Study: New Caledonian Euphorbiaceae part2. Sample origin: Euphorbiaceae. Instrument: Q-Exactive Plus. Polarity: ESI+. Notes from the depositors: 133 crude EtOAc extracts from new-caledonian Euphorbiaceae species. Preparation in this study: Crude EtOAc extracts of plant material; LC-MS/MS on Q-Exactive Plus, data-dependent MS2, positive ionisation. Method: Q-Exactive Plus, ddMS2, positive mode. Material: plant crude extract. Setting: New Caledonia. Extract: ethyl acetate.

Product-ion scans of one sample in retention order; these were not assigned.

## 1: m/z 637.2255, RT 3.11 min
strong (> 20 %): 114.0913,410.1328,425.1180,440.1436
weak (≤ 20 %): 153.0149,173.1332,175.0367,579.8342,637.2212

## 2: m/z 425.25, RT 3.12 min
strong (> 20 %): 425.2502
weak (≤ 20 %): 114.0916,119.0858,161.1342

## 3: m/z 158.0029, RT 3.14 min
strong (> 20 %): 55.9350,97.0078,106.9921,125.0025,128.9507
weak (≤ 20 %): 72.9376,73.9454,74.9380,78.9974,88.9688,90.9480,107.9505,114.9717,115.9641,117.9347,117.9595,125.9610,135.9452,146.9610,153.9556,158.0026

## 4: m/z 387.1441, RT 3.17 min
strong (> 20 %): 137.0596,181.0493
weak (≤ 20 %): 69.0704,81.0703,83.0860,107.0497,131.0487,138.0630,143.0491,151.0387,163.0752,167.0700,173.0599,181.0852,191.0701

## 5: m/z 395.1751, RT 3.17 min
strong (> 20 %): 98.0967,311.1169
weak (≤ 20 %): 57.0705,85.0654,96.0809,99.0998,182.1538,312.1201,395.1718

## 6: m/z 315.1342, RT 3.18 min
strong (> 20 %): 300.1099,315.1332
weak (≤ 20 %): 153.0181,269.1505,270.0993,271.1065,282.0992,283.0961,285.0857,299.1020,301.1142

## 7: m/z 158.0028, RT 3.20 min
strong (> 20 %): 55.9351,97.0079,106.9921,125.0025,128.9507
weak (≤ 20 %): 72.9376,73.9454,74.9380,78.9975,88.9688,90.9480,107.9506,114.9716,115.9642,116.0053,117.9348,117.9595,125.9611,135.9452,146.9611,153.9556

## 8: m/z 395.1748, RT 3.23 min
strong (> 20 %): 98.0968,311.1169
weak (≤ 20 %): 85.0653,96.0813,99.1001,182.1539,294.0904,312.1201,395.1732

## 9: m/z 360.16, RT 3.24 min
strong (> 20 %): 137.0597
weak (≤ 20 %): 114.0914,123.0441,131.0492,135.0440,136.0519,138.0621,144.0567,151.0391,157.0641,161.0593,163.0756,165.0545,173.0597,174.0670,175.0751,181.0491,187.0758,189.0912,207.1013,208.1046,303.0858

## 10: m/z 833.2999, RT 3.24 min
strong (> 20 %): 175.0365,205.0468
weak (≤ 20 %): 176.0401,415.1370,429.1501,439.1357,440.1426,453.1517,586.9237,621.1928,635.2103,649.2134

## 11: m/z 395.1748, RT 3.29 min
strong (> 20 %): 98.0967,311.1168
weak (≤ 20 %): 57.0704,85.0652,96.0811,99.1000,182.1539,294.0911,312.1197

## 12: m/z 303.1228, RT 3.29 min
strong (> 20 %): 147.0439,151.0752
weak (≤ 20 %): 148.0475,151.0388,153.0182,177.0546,179.0701,243.1075,270.0524,285.0746

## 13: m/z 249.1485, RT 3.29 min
strong (> 20 %): 69.0341,231.1376
weak (≤ 20 %): 81.0702,93.0701,95.0859,105.0701,107.0858,109.0650,119.0855,121.0652,121.1013,131.0857,135.0805,145.1008,147.0805,161.0959,161.1322,165.0913,185.1321,203.1429,213.1271,249.1486

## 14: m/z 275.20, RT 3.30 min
strong (> 20 %): 79.0547,81.0704,91.0546,93.0702,95.0857,105.0702,107.0858,109.1013,119.0857,121.1014,131.0858,133.1012,145.1012,147.1167,159.1169,275.1999
weak (≤ 20 %): 55.0549,67.0547,69.0705,83.0860,149.0959,161.1322

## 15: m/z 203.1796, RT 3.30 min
strong (> 20 %): 81.0703,84.9601,95.0859,105.0701,107.0859,109.1014,119.0856,121.1015,133.1012,147.1167,161.1323,203.1793
weak (≤ 20 %): 67.0547,69.0704,83.0859,91.0547,93.0705,123.1172,148.1205,162.9736,175.1479,180.9843

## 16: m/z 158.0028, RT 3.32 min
strong (> 20 %): 55.9351,78.9975,97.0079,106.9921,125.0025,128.9507
weak (≤ 20 %): 72.9376,74.9380,88.9688,89.9402,90.9480,107.9506,114.9716,115.9642,117.9349,117.9595,125.9609,133.9745,135.9452,146.9612,153.9557

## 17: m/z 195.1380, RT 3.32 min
strong (> 20 %): 67.0548,79.0546,81.0703,90.9480,91.0546,93.0702,95.0858,107.0857,118.9249,133.1010,135.1167,136.9351,149.1324,159.1166,166.9950,185.0057,195.1376
weak (≤ 20 %): 61.0113,81.0339,105.9173,131.0855,177.1269

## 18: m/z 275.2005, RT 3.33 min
strong (> 20 %): 55.0549,67.0549,69.0705,79.0547,81.0704,91.0546,93.0703,95.0859,105.0702,107.0858,119.0857,121.1013,131.0856,133.1012,145.1012,147.1168,159.1167,275.2003
weak (≤ 20 %): 83.0860,109.1014,134.1045,163.1116

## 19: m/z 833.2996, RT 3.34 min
strong (> 20 %): 175.0365
weak (≤ 20 %): 205.0476,410.1333,429.1530,439.1357,440.1427,453.1523,621.1945,635.2104

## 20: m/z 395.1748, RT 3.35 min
strong (> 20 %): 98.0968,311.1168
weak (≤ 20 %): 57.0705,64.9711,85.0653,96.0811,99.1001,182.1539,294.0891,312.1203,395.1752

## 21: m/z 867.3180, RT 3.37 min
strong (> 20 %): 144.0807,171.0913,207.0649,267.1123,337.1542
weak (≤ 20 %): 147.0443,170.0960,172.0953,175.0388,265.0965,268.1158,319.1431,338.1573

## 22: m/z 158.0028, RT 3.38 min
strong (> 20 %): 55.9351,97.0079,106.9922,125.0026,128.9508
weak (≤ 20 %): 63.9308,72.9376,73.9455,74.9381,78.9975,88.9688,90.9480,107.9506,114.9717,115.9642,116.0053,117.9348,117.9596,125.9611,135.9453,146.9612,153.9557

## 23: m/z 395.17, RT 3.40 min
strong (> 20 %): 98.0967,311.1166
weak (≤ 20 %): 57.0704,96.0810,99.1001,140.1179,182.1537,294.0901,312.1194,395.1738

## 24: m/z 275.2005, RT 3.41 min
strong (> 20 %): 67.0547,69.0703,79.0546,81.0703,91.0547,93.0702,95.0857,105.0701,107.0857,119.0856,121.1012,131.0854,133.1011,145.1008,147.1167,159.1163,161.1326,173.1325,257.1902,275.2002
weak (≤ 20 %): 83.0860,149.0960

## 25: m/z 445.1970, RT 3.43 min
strong (> 20 %): 222.1122
weak (≤ 20 %): 144.0806,162.0911,166.0860,178.0860,180.0654,190.0861,192.0651,206.0806,208.0966,210.1120,223.1155,413.1718

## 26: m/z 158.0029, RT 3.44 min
strong (> 20 %): 55.9350,97.0079,106.9921,125.0025,128.9507
weak (≤ 20 %): 64.0242,72.9376,74.9380,76.9334,78.9974,88.9688,90.9480,107.9505,114.9716,115.9642,117.9350,117.9595,125.9610,133.9745,135.9452,146.9611,153.9557

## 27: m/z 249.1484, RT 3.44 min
strong (> 20 %): 107.0855,137.0595
weak (≤ 20 %): 67.0547,79.0546,81.0703,95.0856,105.0700,109.0649,111.0443,119.0854,133.1011,135.0805,145.1007,157.1008,159.0805,161.0959,185.1323,187.0749,188.9251,203.1428,231.1373,249.1480

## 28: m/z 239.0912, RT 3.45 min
strong (> 20 %): 167.0338
weak (≤ 20 %): 57.0342,99.0443,141.0546,168.0371,179.0701,197.0807,239.0899

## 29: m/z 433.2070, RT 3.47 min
strong (> 20 %): 111.0443,155.0702
weak (≤ 20 %): 55.0549,64.0022,83.0496,83.0860,101.0600,113.0599,127.0755,129.0547,156.0734,173.0807,217.1069

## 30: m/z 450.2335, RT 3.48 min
strong (> 20 %): 155.0701,173.0807
weak (≤ 20 %): 55.0548,63.9546,63.9583,83.0495,83.0860,111.0443,114.0914,127.0750,129.0548,156.0737,217.1069,389.1797,433.2070

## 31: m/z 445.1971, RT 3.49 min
strong (> 20 %): 222.1121
weak (≤ 20 %): 114.0915,162.0905,166.0860,178.0867,190.0862,206.0816,208.0966,223.1147

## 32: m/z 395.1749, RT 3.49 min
strong (> 20 %): 98.0968,311.1169
weak (≤ 20 %): 57.0705,99.1001,114.0914,182.1538,312.1190,395.1738

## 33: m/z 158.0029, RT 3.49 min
strong (> 20 %): 55.9351,97.0079,106.9922,125.0026,128.9508
weak (≤ 20 %): 63.9675,72.9376,74.9380,76.9334,78.9975,88.9688,90.9480,107.9507,114.9718,115.9642,116.0052,117.9349,117.9596,125.9609,135.9453,146.9612,153.9558

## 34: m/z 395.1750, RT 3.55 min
strong (> 20 %): 98.0967,311.1166
weak (≤ 20 %): 85.0652,99.1002,111.0420,182.1537,312.1197

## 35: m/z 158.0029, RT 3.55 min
strong (> 20 %): 55.9351,97.0079,106.9921,125.0025,128.9507
weak (≤ 20 %): 72.9376,74.9380,76.9335,78.9975,88.9688,90.9480,107.9506,114.9717,115.9641,117.9347,117.9596,125.9609,131.0856,135.9452,146.9611,153.9556,158.0028

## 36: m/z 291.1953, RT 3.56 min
strong (> 20 %): 67.0548,81.0704,93.0702,95.0857,105.0703,107.0856,109.1013,119.0856,121.1012,123.0806,133.1011,137.0961,139.0389,145.1011,147.0799,149.0962,161.0960,165.0907,175.1119,245.1894,273.1846,291.1951

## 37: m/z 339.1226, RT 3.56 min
strong (> 20 %): 151.0388
weak (≤ 20 %): 123.0442,131.0490,135.0439,137.0595,145.0644,149.0595,152.0421,161.0594,165.0542,171.0797,173.0590,185.0591,187.0742,199.0758,201.0906,279.1020,309.1114,324.0988,339.1219

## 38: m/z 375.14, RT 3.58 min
strong (> 20 %): 135.0439,151.0389,187.0753,343.0723,357.0867
weak (≤ 20 %): 81.0700,123.0446,129.0695,136.0516,147.0439,152.0424,157.0648,160.0518,161.0589,173.0591,174.0631,175.0384,188.0800,191.0703,193.0128,203.0705,223.1330

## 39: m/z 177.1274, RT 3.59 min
strong (> 20 %): 93.0703,133.1013,159.1168,177.1273
weak (≤ 20 %): 67.0549,79.0549,81.0704,91.0545,95.0856,105.0702,107.0859,117.0702,119.0496,121.0648,121.1013,128.9509,131.0856,135.0802,135.1169,145.0287,149.0596,149.1322

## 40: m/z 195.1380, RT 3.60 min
strong (> 20 %): 61.0113,67.0549,79.0547,81.0704,90.9481,91.0546,93.0703,95.0859,107.0858,118.9249,133.1012,135.1168,136.9355,149.1324,159.1167,166.9952,177.1269,185.0057,195.1381
weak (≤ 20 %): 69.0704,81.0340,131.0857

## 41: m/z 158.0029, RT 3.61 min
strong (> 20 %): 55.9351,97.0079,106.9922,125.0026,128.9508
weak (≤ 20 %): 63.0027,72.9376,74.9380,78.9975,88.9688,90.9480,107.9506,114.9717,115.9642,117.9348,117.9596,125.9610,133.9747,135.9453,146.9612,153.9557,158.0025

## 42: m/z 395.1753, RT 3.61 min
strong (> 20 %): 98.0968,311.1166
weak (≤ 20 %): 57.0704,64.0701,64.0738,96.0810,99.0998,182.1537,312.1194

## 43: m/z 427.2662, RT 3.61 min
strong (> 20 %): 427.2660
weak (≤ 20 %): 69.0704,109.1011,116.9605,119.0855,121.0290,121.1009,207.9206

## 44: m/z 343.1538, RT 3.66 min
strong (> 20 %): 255.1016,270.1240,271.0961,286.1198,297.1117,343.1537
weak (≤ 20 %): 64.9544,161.0596,181.0492,238.0978,239.0687,239.1069,253.0852,254.0924,265.0858,269.1161,285.1087,298.1143,301.1423,307.1377,311.1254,313.1053

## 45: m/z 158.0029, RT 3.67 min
strong (> 20 %): 55.9351,97.0079,106.9921,125.0025,128.9507
weak (≤ 20 %): 72.9376,73.9455,74.9380,76.9335,78.9975,88.9688,90.9480,107.9506,114.9716,115.9642,117.9349,117.9595,125.9611,133.9743,135.9452,146.9611,153.9557

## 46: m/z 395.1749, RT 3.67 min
strong (> 20 %): 98.0967,311.1169
weak (≤ 20 %): 85.0650,182.1537,312.1187,395.1728

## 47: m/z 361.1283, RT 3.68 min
strong (> 20 %): 255.0645,301.1066
weak (≤ 20 %): 227.0714,242.0939,243.0647,258.0884,260.1029,275.1266,286.0830,302.1097,343.1163

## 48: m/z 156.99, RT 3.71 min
strong (> 20 %): 74.9381,97.0079,106.9922,115.9642,125.0026
weak (≤ 20 %): 53.9398,61.0113,69.0704,72.9377,78.9975,92.9485,110.0715,113.9639,114.9659,116.0051,126.9555,133.9502,133.9746

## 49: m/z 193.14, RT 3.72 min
strong (> 20 %): 119.0493
weak (≤ 20 %): 72.0449,100.0760,120.0525,193.1416

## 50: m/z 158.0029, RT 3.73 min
strong (> 20 %): 55.9351,97.0079,106.9922,125.0026,128.9508
weak (≤ 20 %): 60.9869,72.9377,74.9381,78.9975,88.9688,90.9480,107.9507,114.9717,115.9642,117.9349,117.9596,130.0080,135.9453,146.9612,153.9558,158.0029

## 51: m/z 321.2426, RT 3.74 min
strong (> 20 %): 69.0705,81.0704,85.0652,93.0702,95.0860,107.0858,109.1014,119.0858,121.1013,123.1171,147.1169,151.1484
weak (≤ 20 %): 57.0706,67.0548,71.0497,97.0650,133.1014,135.1170,149.1328,159.1170,161.1323,201.1640

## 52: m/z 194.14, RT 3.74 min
strong (> 20 %): 119.0495,120.0527
weak (≤ 20 %): 72.0450,100.0761,101.0794,121.0554,166.9955

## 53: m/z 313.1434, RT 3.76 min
strong (> 20 %): 121.1013,177.0182,205.0494,269.1170,313.1432
weak (≤ 20 %): 81.0704,93.0704,95.0859,107.0858,119.0858,151.0388,161.0231,163.1118,175.0390,218.8679,219.0646,251.1061,253.0861,267.1375,270.1193,285.1483,295.1324

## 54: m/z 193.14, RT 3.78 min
strong (> 20 %): 119.0492
weak (≤ 20 %): 72.0449,100.0760,120.0525,193.1417

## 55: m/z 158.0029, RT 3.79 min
strong (> 20 %): 97.0079,106.9922,125.0026,128.9508
weak (≤ 20 %): 55.9351,72.9376,74.9381,76.9335,78.9975,88.9688,90.9480,107.9507,114.9717,115.9642,117.9348,117.9596,125.9610,133.9747,135.9453,146.9612,153.9556,158.0027

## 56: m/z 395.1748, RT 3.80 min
strong (> 20 %): 98.0968,311.1168
weak (≤ 20 %): 57.0705,81.0704,85.0653,99.1002,182.1535,312.1193

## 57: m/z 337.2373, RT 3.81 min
strong (> 20 %): 95.0858,107.0857,109.1015,121.1013,133.1012,135.0804,135.1168,147.1167,149.0960,337.2366
weak (≤ 20 %): 81.0704,93.0702,119.0858,123.1169,125.0958,137.0958,139.0753,145.1009,149.1323,153.0909,159.1164,161.1324

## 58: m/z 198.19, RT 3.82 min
strong (> 20 %): 165.0546,166.0579
weak (≤ 20 %): 167.0596

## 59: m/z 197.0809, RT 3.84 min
strong (> 20 %): 165.0546,166.0578
weak (≤ 20 %): 197.0808

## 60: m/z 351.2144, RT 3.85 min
strong (> 20 %): 351.2139
weak (≤ 20 %): 52.9275,81.0703,93.0699,95.0858,105.0705,107.0856,121.1013,137.0963,261.3127,273.0903,291.1009,319.0971

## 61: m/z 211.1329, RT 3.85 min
strong (> 20 %): 55.0549,67.0549,79.0547,81.0340,81.0703,83.0496,83.0860,91.0546,95.0495,105.0701,119.0855
weak (≤ 20 %): 93.0702,95.0859,97.1016,121.1013,129.0699,131.0858,133.1009,147.1167,157.1014,175.1114,193.1221

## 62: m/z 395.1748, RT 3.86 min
strong (> 20 %): 98.0968,311.1167
weak (≤ 20 %): 63.9987,64.0025,99.0999,182.1537,312.1204

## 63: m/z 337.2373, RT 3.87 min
strong (> 20 %): 81.0704,93.0702,95.0858,107.0856,109.1012,119.0855,121.1013,135.0805,135.1169,147.1167,149.0957,337.2370
weak (≤ 20 %): 105.0702,111.0809,123.1168,133.1015,137.0961,139.0751,145.1011,153.0908,159.1166,161.1323
